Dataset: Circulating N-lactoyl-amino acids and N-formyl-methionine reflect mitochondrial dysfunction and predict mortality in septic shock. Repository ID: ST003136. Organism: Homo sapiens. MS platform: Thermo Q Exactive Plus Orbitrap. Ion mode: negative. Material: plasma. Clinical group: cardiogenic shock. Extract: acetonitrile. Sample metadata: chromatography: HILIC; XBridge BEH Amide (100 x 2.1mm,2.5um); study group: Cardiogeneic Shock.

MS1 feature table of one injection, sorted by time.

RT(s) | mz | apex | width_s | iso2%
268 | 124.002 | 2.0e5 | 65 | -
268 | 213.088 | 1.8e5 | 7 | -
268 | 223.098 | 1.7e5 | 6 | -
268 | 131.084 | 1.5e5 | 7 | -
268 | 257.140 | 1.5e5 | 8 | -
268 | 219.078 | 1.3e5 | 8 | -
268 | 300.084 | 1.2e5 | 6 | -
268 | 115.015 | 9.0e4 | 29 | -
268 | 335.650 | 8.8e4 | 8 | -
268 | 255.124 | 7.8e4 | 6 | -
268 | 146.082 | 7.8e4 | 6 | -
268 | 157.037 | 6.2e4 | 10 | -
268 | 170.080 | 5.8e4 | 6 | -
269 | 152.996 | 4.7e5 | 6 | -
269 | 116.973 | 3.4e5 | 18 | -
269 | 322.177 | 2.1e5 | 8 | -
269 | 336.061 | 1.3e5 | 6 | -
269 | 357.103 | 1.0e5 | 6 | -
269 | 205.072 | 8.1e4 | 6 | -
269 | 155.057 | 8.0e4 | 6 | -
270 | 309.100 | 4.6e5 | 7 | -
270 | 381.152 | 2.9e5 | 6 | -
270 | 218.020 | 2.5e5 | 6 | -
270 | 138.023 | 1.3e5 | 7 | -
270 | 118.970 | 1.2e5 | 19 | -
270 | 223.020 | 8.5e4 | 20 | -
270 | 237.077 | 7.3e4 | 10 | -
270 | 162.049 | 5.7e4 | 7 | -
271 | 137.036 | 7.6e5 | 6 | -
271 | 282.006 | 6.4e5 | 8 | -
271 | 293.105 | 5.6e5 | 5 | -
271 | 249.079 | 5.3e5 | 7 | -
271 | 211.082 | 5.2e5 | 7 | -
271 | 102.056 | 4.9e5 | 6 | -
271 | 283.078 | 4.3e5 | 7 | -
271 | 310.120 | 3.5e5 | 5 | -
271 | 100.077 | 2.5e5 | 5 | -
271 | 93.046 | 2.2e5 | 6 | -
271 | 201.054 | 2.1e5 | 6 | -
271 | 292.109 | 1.7e5 | 5 | -
